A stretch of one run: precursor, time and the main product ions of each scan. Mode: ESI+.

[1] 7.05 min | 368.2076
ABUNDANT, >50% | 101.0600, 112.1123, 333.1701
LESS ABUNDANT, 10-50% | 269.1541, 287.1643, 305.1749, 315.1591, 333.1333, 333.2071, 351.1440, 351.1812, 368.2099
LOW ABUNDANCE, <10% | 107.0861, 109.0652, 133.1015, 157.1017, 159.1176, 173.1328, 187.1119, 245.1540, 255.1389, 259.1693, 273.1493, 291.1596, 301.1442, 305.1391, 315.1958, 319.1543

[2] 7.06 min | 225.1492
ABUNDANT, >50% | 109.1014
LESS ABUNDANT, 10-50% | 107.0858, 121.1014, 147.1171, 149.0964, 165.1278, 189.1277, 207.1384, 225.1489
LOW ABUNDANCE, <10% | 81.0702, 85.0651, 93.0701, 95.0857, 99.0442, 105.0701, 113.0599, 119.0858, 123.0806, 127.1120, 131.0858, 145.1015, 161.1329, 167.1072, 171.1172

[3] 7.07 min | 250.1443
ABUNDANT, >50% | 250.1411
LESS ABUNDANT, 10-50% | 97.0650, 105.0702, 134.0966, 162.0915, 190.1228
LOW ABUNDANCE, <10% | 81.0702, 94.0653, 95.0858, 161.1330, 162.1279, 172.1123, 176.1083, 191.1310, 218.0824, 219.1750, 232.1454

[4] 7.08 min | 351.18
ABUNDANT, >50% | 101.0600, 351.1797
LESS ABUNDANT, 10-50% | 93.0702, 95.0857, 107.0856, 119.0857, 121.1014, 133.1012, 135.0807, 143.0859, 145.1014, 157.1014, 159.1174, 161.0962, 171.1172, 187.1122, 213.1283, 227.1436, 245.1542, 259.1328, 269.1539, 273.1491, 287.1646, 305.1752, 315.1596, 315.1966, 333.1707, 333.2066

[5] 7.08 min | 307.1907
ABUNDANT, >50% | 151.0757
LESS ABUNDANT, 10-50% | 109.0651, 123.0807, 145.1015, 187.1120, 189.1278, 207.1385, 271.1697, 289.1441, 289.1802, 307.1903
LOW ABUNDANCE, <10% | 81.0703, 95.0858, 105.0701, 107.0858, 119.0858, 121.1014, 133.1015, 157.1016, 159.1173, 201.1276, 205.1226, 229.1240, 231.1386, 233.1182, 243.1387, 247.1330, 261.1493

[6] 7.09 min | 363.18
ABUNDANT, >50% | 345.1707, 363.1800
LESS ABUNDANT, 10-50% | 93.0701, 95.0495, 105.0697, 107.0857, 109.0650, 119.0859, 123.0806, 133.1016, 145.1016, 157.1014, 159.0816, 159.1169, 161.0957, 171.1170, 173.0965, 175.1118, 225.1282, 243.1382, 257.1536, 271.1697, 281.1544, 285.1487, 299.1649, 303.1593, 317.1757, 327.1597

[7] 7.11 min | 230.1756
ABUNDANT, >50% | 170.1544, 198.1493
LESS ABUNDANT, 10-50% | 88.1123
LOW ABUNDANCE, <10% | 85.0651, 111.0443, 195.1383

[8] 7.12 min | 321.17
ABUNDANT, >50% | 303.1595, 321.1697
LESS ABUNDANT, 10-50% | 85.0287, 93.0701, 95.0857, 105.0703, 107.0859, 109.0651, 119.0858, 131.0862, 133.1017, 145.1013, 157.1015, 159.1172, 161.0966, 171.1173, 173.0968, 173.1332, 197.1328, 201.1282, 215.1434, 243.1382, 257.1543, 261.1482, 275.1648, 285.1490, 285.1849, 303.1952

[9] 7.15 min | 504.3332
ABUNDANT, >50% | 110.0967, 504.3335
LESS ABUNDANT, 10-50% | 486.3230
LOW ABUNDANCE, <10% | 81.0702, 93.0703, 95.0858, 107.0857, 109.0652, 119.0858, 135.0809, 430.3334

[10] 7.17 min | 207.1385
ABUNDANT, >50% | 109.1015, 147.1172, 151.0758, 165.1279, 189.1277, 207.1384
LESS ABUNDANT, 10-50% | 93.0701, 95.0857, 99.0443, 105.0702, 107.0858, 109.0651, 119.0859, 121.1015, 123.0807, 123.1171, 133.1013, 137.0601, 147.0808, 149.0965, 161.0966, 161.1329, 171.1173, 179.1435
LOW ABUNDANCE, <10% | 85.0288, 95.0495, 137.0965, 165.0917

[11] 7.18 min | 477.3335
ABUNDANT, >50% | 459.3245, 477.3346
LESS ABUNDANT, 10-50% | 81.0703, 89.0599, 95.0859, 99.0444, 107.0859, 131.0862, 133.1017, 151.0761, 171.1182, 423.3019, 441.3138
LOW ABUNDANCE, <10% | 95.0497, 109.0654, 109.1019, 119.0859, 121.0651, 121.1014, 145.1016, 147.0809, 157.1013, 159.1174, 173.0975, 175.0755, 177.0915, 203.1075, 415.2122

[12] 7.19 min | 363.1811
ABUNDANT, >50% | 345.1707, 363.1797
LESS ABUNDANT, 10-50% | 81.0702, 87.0443, 105.0702, 107.0860, 109.0652, 119.0857, 133.1014, 145.1014, 147.0806, 157.1013, 163.1122, 171.1176, 173.0969, 185.1325, 187.1129, 199.1125, 211.1124, 257.1540, 267.1383, 271.1700, 281.1547, 285.1493, 299.1645, 303.1595, 317.1755, 327.1596

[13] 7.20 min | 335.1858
ABUNDANT, >50% | 317.1758, 335.1853
LESS ABUNDANT, 10-50% | 81.0703, 95.0858, 105.0702, 107.0856, 109.0650, 109.1015, 119.0859, 121.1014, 123.0805, 133.1016, 135.1172, 145.1015, 157.1018, 159.1172, 161.1328, 171.1172, 183.1172, 187.1120, 229.1230, 243.1393, 257.1175, 257.1542, 271.1703, 289.1806, 299.1646, 317.1390

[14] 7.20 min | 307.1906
ABUNDANT, >50% | 289.1442, 289.1805, 307.1907
LESS ABUNDANT, 10-50% | 81.0703, 93.0699, 99.0444, 107.0858, 109.0652, 109.1017, 119.0858, 123.0805, 133.1015, 145.1015, 151.0755, 159.1174, 171.1175, 173.0965, 173.1330, 187.1122, 189.1280, 201.1273, 205.1228, 229.1237, 243.1384, 243.1754, 261.1494, 271.0995, 271.1700

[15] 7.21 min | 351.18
ABUNDANT, >50% | 287.1644, 315.1591, 333.1702, 351.1786
LESS ABUNDANT, 10-50% | 81.0702, 93.0702, 95.0857, 101.0600, 107.0856, 109.1015, 119.0860, 121.1012, 123.0806, 133.1014, 145.1014, 149.0966, 157.1013, 159.1174, 161.0962, 171.1169, 227.1443, 245.1547, 259.1707, 269.1545, 273.1488, 305.1746, 315.1965, 333.2072

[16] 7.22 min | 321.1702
ABUNDANT, >50% | 303.1594, 321.1694
LESS ABUNDANT, 10-50% | 81.0701, 95.0856, 107.0857, 109.0652, 119.0858, 121.1014, 133.1016, 145.1018, 147.1168, 149.0964, 157.1015, 159.1175, 161.0964, 171.1169, 173.0965, 173.1324, 175.1120, 187.1118, 201.1278, 215.1434, 243.1383, 257.1543, 261.1491, 275.1647, 285.1488, 303.1952

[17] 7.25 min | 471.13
ABUNDANT, >50% | 307.2383
LESS ABUNDANT, 10-50% | 309.2538, 471.1269
LOW ABUNDANCE, <10% | 143.1183

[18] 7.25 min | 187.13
ABUNDANT, >50% | 88.0218
LESS ABUNDANT, 10-50% | 83.0858, 187.1268
LOW ABUNDANCE, <10% | 142.0690, 159.0444

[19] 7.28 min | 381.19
ABUNDANT, >50% | 317.1757, 345.1697, 381.1907
LESS ABUNDANT, 10-50% | 81.0702, 93.0700, 95.0496, 95.0857, 105.0702, 107.0858, 109.0650, 119.0857, 121.1010, 123.0807, 131.0862, 133.1013, 135.0806, 145.1017, 157.1017, 159.1167, 161.0964, 215.1080, 243.1388, 271.1695, 299.1644, 303.1597, 346.1719, 363.1814, 364.1822

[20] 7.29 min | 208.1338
ABUNDANT, >50% | 135.0443, 208.1336
LESS ABUNDANT, 10-50% | 84.9600, 143.9971
LOW ABUNDANCE, <10% | 100.0759, 102.9705, 125.9865

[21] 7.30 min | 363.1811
ABUNDANT, >50% | 345.1700, 363.1794
LESS ABUNDANT, 10-50% | 93.0700, 95.0859, 107.0856, 119.0857, 133.1013, 135.0804, 145.1017, 157.1018, 159.1170, 169.1015, 171.1169, 183.1178, 187.1120, 197.1329, 211.1121, 243.1381, 257.1546, 267.1385, 271.1691, 285.1490, 299.1644, 303.1595, 317.1753, 327.1601, 331.1544, 345.2074

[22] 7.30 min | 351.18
ABUNDANT, >50% | 287.1647, 333.1700, 351.1796
LESS ABUNDANT, 10-50% | 81.0702, 93.0701, 95.0858, 105.0702, 107.0858, 109.1016, 119.0858, 121.1014, 123.0804, 133.1013, 145.1013, 157.1020, 159.1172, 161.0967, 171.1175, 175.1120, 185.1325, 187.1120, 227.1436, 245.1536, 273.1497, 305.1759, 315.1595, 315.1963, 333.2070

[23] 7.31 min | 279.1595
ABUNDANT, >50% | 279.1592
LESS ABUNDANT, 10-50% | 105.0701, 107.0859, 111.0806, 119.0858, 121.1013, 131.0859, 133.1014, 135.0806, 139.0757, 145.1014, 147.1170, 149.0236, 159.1171, 167.0707, 173.0964, 173.1328, 177.0914, 182.0943, 187.1121, 191.1068, 201.1274, 205.1227, 215.1444, 219.1383, 233.1545, 243.1373, 261.1486

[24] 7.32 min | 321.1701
ABUNDANT, >50% | 303.1595, 321.1693
LESS ABUNDANT, 10-50% | 81.0701, 93.0700, 105.0702, 107.0860, 119.0859, 133.1015, 135.0805, 145.1015, 147.1170, 159.1174, 161.0967, 171.1172, 173.0970, 173.1325, 187.1125, 197.1332, 201.1278, 215.1076, 215.1428, 229.1227, 243.1386, 257.1541, 261.1504, 275.1646, 285.1490, 303.1956

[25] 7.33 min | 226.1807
ABUNDANT, >50% | 180.1750, 226.1806
LESS ABUNDANT, 10-50% | 81.0702, 83.0858, 93.0701, 95.0857, 97.1013, 107.0857, 121.1014, 163.1484, 173.1328, 181.1589, 198.1855, 208.1699
LOW ABUNDANCE, <10% | 79.0545, 86.0603, 97.0650, 100.0758, 109.1013, 110.0966, 111.0806, 114.0915, 124.1123, 125.0963, 131.0857, 135.1170, 138.1279, 190.1594

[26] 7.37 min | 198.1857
ABUNDANT, >50% | 83.0858, 163.1485, 181.1591, 198.1855
LESS ABUNDANT, 10-50% | 79.0545, 81.0702, 86.0603, 93.0702, 95.0856, 97.0651, 97.1014, 100.0758, 107.0857, 109.1014, 111.0809, 114.0916, 121.1016, 123.1174, 125.0964, 135.1168, 156.1754, 170.1541, 180.1393
LOW ABUNDANCE, <10% | 85.0651, 124.0760, 128.1070, 139.1122, 152.1438

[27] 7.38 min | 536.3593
ABUNDANT, >50% | 110.0967, 536.3602
LESS ABUNDANT, 10-50% | 448.3444, 518.3521
LOW ABUNDANCE, <10% | 81.0703, 89.0601, 91.0545, 93.0702, 99.0446, 105.0704, 107.0860, 109.0651, 121.1014, 133.1020, 135.0807, 145.1016, 149.0966, 151.0758, 181.0867, 191.1073, 430.3335, 500.3378, 519.2216

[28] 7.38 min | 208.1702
ABUNDANT, >50% | 84.9600
LESS ABUNDANT, 10-50% | 102.9705, 125.9866, 143.9972
LOW ABUNDANCE, <10% | 120.9811, 135.0443, 167.1071

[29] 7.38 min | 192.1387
ABUNDANT, >50% | 119.0494, 192.1387
LESS ABUNDANT, 10-50% | 100.0759

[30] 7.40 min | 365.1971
ABUNDANT, >50% | 329.1754, 347.1863, 365.1955
LESS ABUNDANT, 10-50% | 81.0702, 93.0701, 95.0856, 107.0859, 109.0649, 119.0861, 121.1017, 133.1017, 135.0810, 145.1015, 157.1015, 159.1171, 171.1172, 173.0970, 173.1327, 185.1324, 199.1127, 201.1280, 213.1272, 217.1225, 231.1376, 283.1694, 287.1643, 301.1802, 347.1487

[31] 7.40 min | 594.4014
ABUNDANT, >50% | 594.4014
LESS ABUNDANT, 10-50% | 89.0600, 137.0599, 145.1014, 576.3895
LOW ABUNDANCE, <10% | 79.0547, 81.0701, 83.0493, 87.0444, 93.0702, 95.0858, 99.0445, 107.0858, 109.0650, 119.0861, 121.1016, 133.0857, 133.1011, 147.0808, 151.0757, 153.0546, 159.1179, 161.0966, 165.0918, 175.1116, 191.1066, 447.3490, 544.2857

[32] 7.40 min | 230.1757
ABUNDANT, >50% | 198.1492
LESS ABUNDANT, 10-50% | 135.1170, 152.1437, 153.1277
LOW ABUNDANCE, <10% | 81.0702, 93.0701, 95.0857, 97.0650, 107.0857, 163.1120, 170.1543, 180.1385

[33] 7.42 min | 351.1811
ABUNDANT, >50% | 333.1700, 351.1792
LESS ABUNDANT, 10-50% | 81.0702, 93.0703, 95.0856, 105.0700, 107.0858, 109.0651, 109.1014, 119.0858, 121.1014, 123.0809, 131.0858, 133.1013, 145.1018, 149.0966, 157.1018, 159.1172, 161.0971, 171.1174, 231.1391, 259.1698, 273.1490, 287.1644, 305.1755, 315.1589, 315.1962, 333.2069

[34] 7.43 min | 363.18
ABUNDANT, >50% | 345.1698, 363.1798
LESS ABUNDANT, 10-50% | 93.0700, 95.0857, 105.0701, 107.0857, 109.0650, 109.1016, 119.0857, 121.1015, 123.0807, 133.1014, 145.1014, 159.1171, 161.0969, 171.1174, 173.1328, 175.1122, 197.1335, 257.1551, 271.1697, 281.1534, 285.1493, 299.1644, 303.1596, 317.1757, 327.1595, 345.2069

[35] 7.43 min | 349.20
ABUNDANT, >50% | 331.1541, 331.1911, 349.2012
LESS ABUNDANT, 10-50% | 95.0857, 107.0858, 109.0650, 119.0860, 121.1015, 133.1016, 145.1013, 149.0963, 151.0762, 157.1015, 159.1174, 161.0968, 173.0969, 187.1122, 215.1077, 229.1228, 257.1532, 271.1342, 271.1679, 285.1489, 285.1856, 289.1438, 303.1593, 313.1435, 313.1800

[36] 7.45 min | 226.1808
ABUNDANT, >50% | 226.1810
LESS ABUNDANT, 10-50% | 180.1751, 208.1702
LOW ABUNDANCE, <10% | 79.0546, 81.0702, 83.0859, 84.9599, 93.0702, 95.0860, 97.1014, 107.0857, 109.0650, 109.1014, 110.0967, 121.1016, 125.0964, 138.0913, 162.0077, 163.1487, 198.1856, 208.1398

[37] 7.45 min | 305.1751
ABUNDANT, >50% | 305.1749
LESS ABUNDANT, 10-50% | 93.0702, 95.0858, 107.0859, 109.0650, 119.0858, 121.1015, 131.0860, 133.1016, 135.0806, 145.1014, 157.1018, 159.1173, 171.1170, 173.1328, 175.1126, 185.1329, 199.1127, 199.1485, 201.1278, 203.1066, 227.1437, 234.2052, 241.1591, 245.1536, 259.1696, 269.1549, 287.1646

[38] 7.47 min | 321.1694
ABUNDANT, >50% | 321.1681
LESS ABUNDANT, 10-50% | 257.1540, 275.1647, 303.1594
LOW ABUNDANCE, <10% | 81.0703, 93.0702, 95.0858, 107.0859, 109.1014, 119.0859, 121.1017, 123.0807, 133.1015, 145.1012, 157.1016, 159.1170, 171.1177, 173.0963, 173.1330, 175.1122, 187.1118, 197.1328, 201.1277, 215.1436, 243.1386, 261.1499, 285.1491, 303.1952

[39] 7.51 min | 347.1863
ABUNDANT, >50% | 347.1860
LESS ABUNDANT, 10-50% | 105.0700, 107.0859, 119.0861, 121.1016, 133.1011, 143.0862, 145.1017, 157.1018, 159.1173, 171.1173, 183.1174, 187.1124, 223.1484, 241.1236, 255.1399, 255.1751, 269.1542, 283.1696, 287.1647, 301.1810, 311.1648, 329.1389, 329.1757
LOW ABUNDANCE, <10% | 81.0704, 95.0859, 199.1127, 241.1600

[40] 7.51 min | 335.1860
ABUNDANT, >50% | 317.1754, 335.1852
LESS ABUNDANT, 10-50% | 93.0702, 95.0858, 105.0702, 107.0859, 109.1016, 119.0856, 121.1015, 133.1015, 145.1017, 157.1017, 159.1173, 161.0956, 171.1173, 173.0813, 173.1332, 197.1332, 211.1489, 215.1080, 215.1439, 243.1386, 257.1538, 271.1701, 289.1801, 299.1648, 317.1385, 317.2121

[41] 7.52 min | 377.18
ABUNDANT, >50% | 81.0701, 87.0444, 123.0804, 133.1012, 145.1016, 155.0710, 295.1707, 299.1647, 313.1802, 341.1758, 359.1871
LESS ABUNDANT, 10-50% | 93.0701, 95.0857, 101.0599, 107.0859, 119.0709, 119.0862, 121.0652, 135.0807, 149.0967, 157.1017, 159.1175, 225.1280, 271.1707, 285.1492, 331.1915, 345.1723, 359.1486

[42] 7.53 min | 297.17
ABUNDANT, >50% | 79.0547, 97.0651, 105.0702, 107.0858, 119.0859, 121.1017, 123.0806, 131.0858, 133.1015, 135.0809, 141.0550, 147.1170, 149.0964, 159.0811, 159.1175, 161.1331, 165.0918, 173.1330, 201.1276, 205.0865, 205.1228, 219.1387, 233.1540, 247.1336, 265.1072, 279.1593, 297.1698
LESS ABUNDANT, 10-50% | 175.1489

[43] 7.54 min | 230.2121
ABUNDANT, >50% | 177.1642, 195.1748
LESS ABUNDANT, 10-50% | 81.0702, 83.0859, 93.0702, 95.0858, 97.0651, 97.1014, 107.0858, 109.1015, 111.0807, 111.1171, 121.1015, 125.0964, 135.1171, 139.1120, 212.2015, 230.2122
LOW ABUNDANCE, <10% | 79.0546, 85.0651, 85.1015, 100.0759, 114.0916, 115.0756, 123.1171, 149.1329, 153.1278, 213.1854

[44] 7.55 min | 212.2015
ABUNDANT, >50% | 97.1014, 177.1642, 195.1748, 212.2016
LESS ABUNDANT, 10-50% | 81.0702, 83.0858, 86.0604, 93.0702, 95.0857, 97.0651, 100.0759, 107.0857, 109.1015, 111.0808, 111.1171, 114.0917, 121.1015, 125.0965, 128.1073, 135.1172, 139.1120
LOW ABUNDANCE, <10% | 79.0546, 123.1172, 142.1229, 149.1328, 153.1645, 156.1386, 170.1908

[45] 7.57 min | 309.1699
ABUNDANT, >50% | 83.0495, 291.1595, 309.1695
LESS ABUNDANT, 10-50% | 85.0652, 95.0858, 99.0444, 107.0857, 119.0857, 121.1014, 123.0807, 125.0964, 133.1014, 137.0600, 145.1015, 161.0965, 171.1173, 175.0762, 175.1124, 185.1331, 189.0915, 203.1068, 217.0869, 217.1227, 231.1386, 245.1544, 273.1493, 277.1434, 291.1954

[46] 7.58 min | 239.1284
ABUNDANT, >50% | 105.0338, 163.0758
LESS ABUNDANT, 10-50% | 83.0494, 109.1014, 119.0858, 121.1015, 123.0808, 133.1015, 137.0964, 149.0600, 161.0967, 179.1071, 193.1230, 193.1591, 197.1175, 221.1181, 221.1537, 239.1283
LOW ABUNDANCE, <10% | 93.0701, 105.0701, 107.0857, 135.0808, 147.1170, 151.1120, 153.0915, 163.1120, 165.0918, 175.1121

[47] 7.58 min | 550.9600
ABUNDANT, >50% | 462.9851
LESS ABUNDANT, 10-50% | 88.0218, 116.0530, 148.0256, 497.9512
LOW ABUNDANCE, <10% | 89.0600, 119.9942, 123.0806, 125.0603, 133.1014, 315.9644, 391.9123

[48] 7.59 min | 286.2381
ABUNDANT, >50% | 286.2374
LESS ABUNDANT, 10-50% | 240.1965, 271.2147
LOW ABUNDANCE, <10% | 82.0652, 83.0492, 86.0601, 88.0758, 93.0699, 95.0857, 109.1010, 112.0760, 121.1012, 125.0961, 131.0855, 133.1013, 143.0947, 191.1067, 199.1933, 200.2013, 209.1169, 223.1335, 228.1970, 237.1114, 250.1125, 251.1662, 251.2008, 269.1392, 269.1732

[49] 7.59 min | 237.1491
ABUNDANT, >50% | 237.1495
LESS ABUNDANT, 10-50% | 93.0701, 121.1015, 123.0807, 125.0963, 145.1016, 159.1172, 163.1122, 177.1277, 205.1229, 219.1385
LOW ABUNDANCE, <10% | 81.0702, 95.0857, 105.0701, 107.0857, 109.0651, 113.0600, 119.0860, 131.0856, 133.1016, 135.0806, 135.1171, 149.0968, 149.1331, 173.1328, 177.0916, 191.1438, 219.1029

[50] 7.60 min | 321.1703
ABUNDANT, >50% | 321.1694
LESS ABUNDANT, 10-50% | 81.0702, 93.0700, 95.0858, 105.0702, 107.0856, 109.1015, 119.0861, 121.1015, 133.1014, 145.1015, 157.1016, 159.1171, 161.0966, 171.1169, 173.1328, 179.1069, 183.1176, 197.1325, 201.1285, 215.1434, 243.1383, 257.1543, 261.1492, 275.1653, 285.1490, 303.1596, 303.1956

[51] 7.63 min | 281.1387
ABUNDANT, >50% | 119.0858, 147.0807, 161.0966, 189.0915, 263.1648, 281.1389
LESS ABUNDANT, 10-50% | 81.0702, 93.0703, 95.0494, 95.0858, 105.0701, 107.0859, 109.0651, 109.1014, 123.0805, 133.1013, 135.0805, 147.1169, 175.1122, 185.1325, 189.1269, 203.1076, 203.1439, 207.1023, 217.1235, 221.1170, 245.1542, 249.1112

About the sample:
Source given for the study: environmental samples
Acquired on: Q Exactive
Extract: solid-phase extraction (PPL)
Material: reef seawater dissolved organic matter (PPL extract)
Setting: coral reef, Moorea
Dataset: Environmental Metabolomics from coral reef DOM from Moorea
